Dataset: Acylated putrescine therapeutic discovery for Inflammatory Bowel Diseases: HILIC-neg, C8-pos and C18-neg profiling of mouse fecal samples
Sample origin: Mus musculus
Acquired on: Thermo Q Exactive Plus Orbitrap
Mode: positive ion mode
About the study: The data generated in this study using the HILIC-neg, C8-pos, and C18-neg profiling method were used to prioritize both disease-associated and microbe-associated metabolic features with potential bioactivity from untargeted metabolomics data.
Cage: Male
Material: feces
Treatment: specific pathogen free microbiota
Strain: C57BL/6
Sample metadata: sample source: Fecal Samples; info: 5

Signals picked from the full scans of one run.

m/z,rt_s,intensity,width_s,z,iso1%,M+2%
353.170,37,7.4e5,8,-,-,-
259.129,37,6.7e5,6,-,-,-
237.160,37,6.6e5,8,-,-,-
230.138,37,6.4e5,5,-,-,-
302.121,37,6.0e5,6,-,-,-
291.133,37,5.9e5,7,-,-,-
254.139,37,5.2e5,8,-,-,-
312.144,37,5.2e5,7,-,-,-
347.160,37,5.0e5,7,-,-,-
223.144,37,4.5e5,7,-,-,-
283.140,37,4.2e5,6,-,-,-
265.191,37,4.2e5,7,-,-,-
258.095,37,4.0e5,5,-,-,-
526.174,37,4.0e5,5,-,-,-
241.118,37,3.9e5,9,-,-,-
331.099,37,3.7e5,4,-,-,-
282.094,37,3.6e5,5,-,-,-
327.191,37,3.5e5,9,-,-,-
295.126,38,1.5e6,4,1,15,-
434.189,38,1.4e6,5,1,19,-
281.186,38,9.7e5,6,-,-,-
228.084,38,8.1e5,4,-,-,-
307.090,38,6.7e5,4,-,-,-
253.117,38,4.7e5,9,-,-,-
226.107,38,4.6e5,9,-,-,-
293.111,38,4.5e5,4,-,-,-
343.186,38,3.8e5,10,-,-,-
237.084,38,1.6e6,4,1,10,-
281.111,38,1.3e6,4,-,-,-
291.095,38,7.0e5,4,-,-,-
285.144,38,5.5e5,10,-,-,-
270.181,38,4.9e5,4,-,-,-
310.128,38,4.2e5,9,-,-,-
300.105,38,4.4e5,6,-,-,-
229.118,38,3.5e5,10,-,-,-
252.084,39,1.0e6,4,-,-,-
275.074,39,5.1e5,4,-,-,-
251.101,39,4.0e5,7,-,-,-
244.118,39,6.2e5,10,-,-,-
270.095,39,5.4e5,4,-,-,-
269.113,40,1.2e6,5,1,15,-
230.102,40,9.1e5,5,-,-,-
380.117,40,4.1e5,3,-,-,-
255.145,40,3.9e5,7,-,-,-
333.115,40,1.1e6,2,-,-,-
272.111,40,7.0e5,4,-,-,-
307.127,40,4.6e5,4,-,-,-
285.155,40,4.2e5,9,-,-,-
265.079,40,4.2e5,2,-,-,-
253.165,40,6.4e5,4,-,-,-
268.117,40,5.9e5,9,-,-,-
455.158,41,1.8e6,6,-,-,-
275.138,41,4.0e5,5,-,-,-
319.128,41,1.1e6,9,-,-,-
255.134,41,1.0e6,10,-,-,-
324.144,41,6.1e5,4,-,-,-
494.284,41,4.8e5,3,-,-,-
352.186,41,4.7e5,5,-,-,-
300.144,41,4.6e5,9,-,-,-
277.154,41,4.6e5,3,-,-,-
254.102,41,4.5e5,10,-,-,-
354.213,41,4.1e5,5,-,-,-
352.139,41,3.7e5,4,-,-,-
289.118,41,3.6e5,5,-,-,-
324.192,41,2.1e6,4,1,20,-
311.160,41,1.8e6,4,1,23,-
278.232,41,1.4e6,3,-,-,-
246.206,41,1.4e6,3,-,-,-
322.212,41,1.3e6,4,-,-,-
326.207,41,1.3e6,8,-,-,-
239.149,41,1.2e6,3,-,-,-
310.176,41,1.1e6,4,-,-,-
246.170,41,1.1e6,4,-,-,-
354.202,41,1.0e6,9,-,-,-
352.223,41,9.4e5,3,-,-,-
306.181,41,9.2e5,4,-,-,-
564.359,41,8.7e5,3,-,-,-
279.134,41,8.5e5,5,-,-,-
473.239,41,7.9e5,4,1,32,-
281.092,41,7.9e5,5,-,-,-
452.192,41,7.8e5,4,-,-,-
322.176,41,6.8e5,9,-,-,-
237.123,41,6.6e5,8,-,-,-
302.207,41,6.3e5,3,-,-,-
235.144,41,6.2e5,4,-,-,-
332.197,41,5.9e5,3,-,-,-
300.201,41,5.6e5,3,-,-,-
283.175,41,5.3e5,3,-,-,-
319.165,41,5.3e5,9,-,-,-
313.139,41,5.2e5,3,-,-,-
334.212,41,5.2e5,3,-,-,-
380.218,41,5.2e5,4,-,-,-
336.144,41,5.2e5,5,-,-,-
233.149,41,5.1e5,4,-,-,-
321.144,41,5.0e5,5,-,-,-
260.160,41,4.8e5,4,-,-,-
282.134,41,4.7e5,4,-,-,-
249.160,41,4.7e5,4,-,-,-
312.191,41,4.7e5,3,-,-,-
338.171,41,4.6e5,3,-,-,-
